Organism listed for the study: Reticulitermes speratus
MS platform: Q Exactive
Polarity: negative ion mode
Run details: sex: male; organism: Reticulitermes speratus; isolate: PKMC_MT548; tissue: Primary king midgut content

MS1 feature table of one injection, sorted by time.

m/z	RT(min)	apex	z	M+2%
436.3429	10.87	1.5e4	-	-
290.0099	10.87	1.4e4	-	-
344.9788	10.87	1.3e4	-	-
425.8630	10.90	1.8e4	-	-
365.2312	10.90	1.7e4	-	-
285.2071	10.94	2.6e4	-	-
252.9964	10.94	2.2e4	-	-
410.8119	10.94	2.1e4	-	-
408.8939	10.94	1.6e4	-	-
277.8766	10.94	1.5e4	-	-
439.8140	10.94	1.5e4	-	-
323.0285	10.98	1.9e4	-	-
520.7765	10.98	1.5e4	-	-
342.8543	10.98	1.3e4	-	-
334.8643	10.98	1.3e4	-	-
327.9554	10.98	1.3e4	-	-
313.2386	11.01	3.7e4	-	-
342.9473	11.01	3.5e4	-	-
660.7098	11.01	1.6e4	-	-
351.8677	11.01	1.6e4	-	-
306.9092	11.01	1.5e4	-	-
330.8858	11.01	1.3e4	-	-
241.8918	11.04	3.2e4	-	-
409.2592	11.04	1.6e4	-	-
572.7897	11.04	1.5e4	-	-
417.2855	11.08	1.4e4	-	-
315.0500	11.08	1.3e4	-	-
521.7741	11.08	1.3e4	-	-
393.8929	11.18	1.6e4	-	-
369.9219	11.18	1.3e4	-	-
330.9088	11.20	1.4e4	-	-
532.9244	11.20	1.3e4	-	-
421.8420	11.24	2.0e4	-	-
457.8346	11.24	1.7e4	-	-
284.9501	11.24	1.4e4	-	-
354.9571	11.26	1.8e4	-	-
381.8589	11.26	1.7e4	-	-
480.9898	11.26	1.7e4	-	-
492.8550	11.26	1.5e4	-	-
241.9462	11.26	1.3e4	-	-
294.8851	11.26	1.3e4	-	-
257.9131	11.26	1.3e4	-	-
340.8548	11.30	1.8e4	-	-
466.8172	11.30	1.4e4	-	-
320.9073	11.30	1.3e4	-	-
402.9385	11.36	1.3e4	-	-
566.7720	11.39	1.5e4	-	-
295.2278	11.45	1.7e4	-	-
434.1646	11.45	1.6e4	-	-
296.9476	11.45	1.5e4	-	-
412.8522	11.45	1.5e4	-	-
556.8156	11.45	1.4e4	-	-
366.8866	11.45	1.4e4	-	-
546.8400	11.48	1.4e4	-	-
243.1965	11.52	3.1e4	-	-
543.8366	11.52	1.6e4	-	-
700.9086	11.58	3.0e4	-	-
508.8741	11.58	1.9e4	-	-
724.9110	11.61	2.3e4	-	-
419.9847	11.61	1.7e4	-	-
571.2883	11.65	1.9e4	-	-
476.8474	11.65	1.8e4	-	-
618.7863	11.65	1.7e4	-	-
299.2593	11.65	1.5e4	-	-
402.9387	11.65	1.5e4	-	-
511.8182	11.65	1.5e4	-	-
608.8117	11.68	1.5e4	-	-
410.9348	11.68	1.4e4	-	-
393.8305	11.68	1.3e4	-	-
597.3040	11.71	3.1e4	-	-
493.8199	11.71	1.5e4	-	-
660.7076	11.71	1.5e4	-	-
321.9208	11.71	1.4e4	-	-
230.9858	11.71	1.3e4	-	-
518.8317	11.74	1.7e4	-	-
703.2621	11.74	1.7e4	-	-
348.9395	11.74	1.6e4	-	-
794.8945	11.77	2.6e4	-	-
490.8072	11.77	1.6e4	-	-
473.8390	11.77	1.5e4	-	-
592.8365	11.80	1.7e4	-	-
414.8773	11.80	1.6e4	-	-
234.9124	11.80	1.5e4	-	-
520.7766	11.80	1.5e4	-	-
648.9141	11.83	2.0e4	-	-
485.8395	11.83	1.6e4	-	-
533.8060	11.83	1.4e4	-	-
348.8432	11.83	1.3e4	-	-
521.8103	11.86	1.6e4	-	-
418.8454	11.86	1.4e4	-	-
226.9272	11.86	1.3e4	-	-
417.1926	11.89	3.4e4	-	-
425.8630	11.89	2.5e4	-	-
547.1535	11.89	1.8e4	-	-
458.8609	11.93	3.0e4	-	-
357.0612	11.93	1.8e4	-	-
310.8801	11.93	1.6e4	-	-
469.7804	11.93	1.4e4	-	-
432.8204	11.93	1.3e4	-	-
232.9143	11.97	1.4e4	-	-
410.8120	11.97	1.3e4	-	-
340.9070	12.00	2.1e4	-	-
226.9612	12.00	1.9e4	-	-
220.9857	12.00	1.9e4	-	-
342.8547	12.00	1.6e4	-	-
348.9137	12.00	1.5e4	-	-
492.8558	12.00	1.4e4	-	-
346.9243	12.04	1.9e4	-	-
475.8091	12.04	1.9e4	-	-
383.8801	12.04	1.8e4	-	-
397.8534	12.04	1.5e4	-	-
292.9581	12.04	1.5e4	-	-
468.8171	12.04	1.4e4	-	-
291.8748	12.04	1.3e4	-	-
546.8389	12.07	1.8e4	-	-
488.8786	12.07	1.7e4	-	-
256.9368	12.07	1.5e4	-	-
465.8194	12.07	1.5e4	-	-
302.9428	12.07	1.4e4	-	-
469.1566	12.10	2.3e4	-	-
423.1613	12.13	3.3e4	-	-
348.9397	12.13	2.2e4	-	-
485.1301	12.13	2.2e4	-	-
434.8935	12.13	1.6e4	-	-
424.1775	12.13	1.4e4	-	-
248.8999	12.17	1.7e4	-	-
520.8307	12.17	1.6e4	-	-
381.8596	12.17	1.4e4	-	-
257.9930	12.17	1.4e4	-	-
523.7738	12.20	1.9e4	-	-
417.8547	12.20	1.7e4	-	-
260.9830	12.20	1.5e4	-	-
276.9952	12.20	1.4e4	-	-
369.9218	12.20	1.4e4	-	-
315.8929	12.23	1.8e4	-	-
457.8353	12.23	1.3e4	-	-
283.9293	12.23	1.3e4	-	-
296.9476	12.30	1.9e4	-	-
305.9176	12.30	1.7e4	-	-
305.2155	12.30	1.5e4	-	-
257.2123	12.33	2.2e4	-	-
606.0738	12.33	2.0e4	-	-
475.1744	12.33	1.6e4	-	-
349.9445	12.33	1.5e4	-	-
303.1999	12.36	2.0e4	-	-
431.8918	12.38	1.5e4	-	-
384.8844	12.38	1.3e4	-	-
523.8493	12.41	1.8e4	-	-
480.9898	12.41	1.5e4	-	-
446.9055	12.41	1.4e4	-	-
269.2122	12.44	2.7e4	-	-
370.9315	12.44	1.8e4	-	-
322.9873	12.44	1.4e4	-	-
326.1878	12.44	1.3e4	-	-
471.2664	12.48	3.2e4	-	-
379.8772	12.48	2.2e4	-	-
410.8117	12.48	2.0e4	-	-
608.8101	12.48	1.8e4	-	-
342.8246	12.48	1.3e4	-	-
437.8471	12.51	3.0e4	-	-
270.9004	12.51	1.7e4	-	-
425.8632	12.51	1.6e4	-	-
432.8200	12.51	1.4e4	-	-
229.9520	12.51	1.3e4	-	-
566.7718	12.54	1.3e4	-	-
597.3041	12.57	3.6e4	-	-
488.8079	12.57	1.7e4	-	-
435.8564	12.57	1.6e4	-	-
444.9105	12.57	1.5e4	-	-
382.8844	12.57	1.4e4	-	-
469.7799	12.61	1.8e4	-	-
480.2719	12.61	1.8e4	-	-
446.9050	12.61	1.6e4	-	-
412.8649	12.61	1.4e4	-	-
344.8769	12.61	1.4e4	-	-
533.8066	12.64	1.9e4	-	-
343.1244	12.64	1.8e4	-	-
560.7919	12.64	1.8e4	-	-
348.9841	12.64	1.8e4	-	-
232.9145	12.64	1.5e4	-	-
350.9234	12.67	1.6e4	-	-
300.9621	12.71	1.9e4	-	-
226.9610	12.71	1.7e4	-	-
530.8662	12.73	1.9e4	-	-
325.8621	12.73	1.7e4	-	-
298.9642	12.73	1.3e4	-	-
457.1191	12.76	2.6e4	-	-
443.3486	12.76	1.7e4	-	-
306.9453	12.76	1.6e4	-	-
250.9076	12.76	1.4e4	-	-
410.9349	12.76	1.4e4	-	-
340.8547	12.76	1.4e4	-	-
323.9099	12.76	1.4e4	-	-
261.8511	12.76	1.3e4	-	-
457.8805	12.76	1.3e4	-	-
420.8916	12.76	1.3e4	-	-
492.8049	12.79	2.0e4	-	-
313.2384	12.79	1.7e4	-	-
402.9383	12.79	1.5e4	-	-
348.9138	12.79	1.5e4	-	-
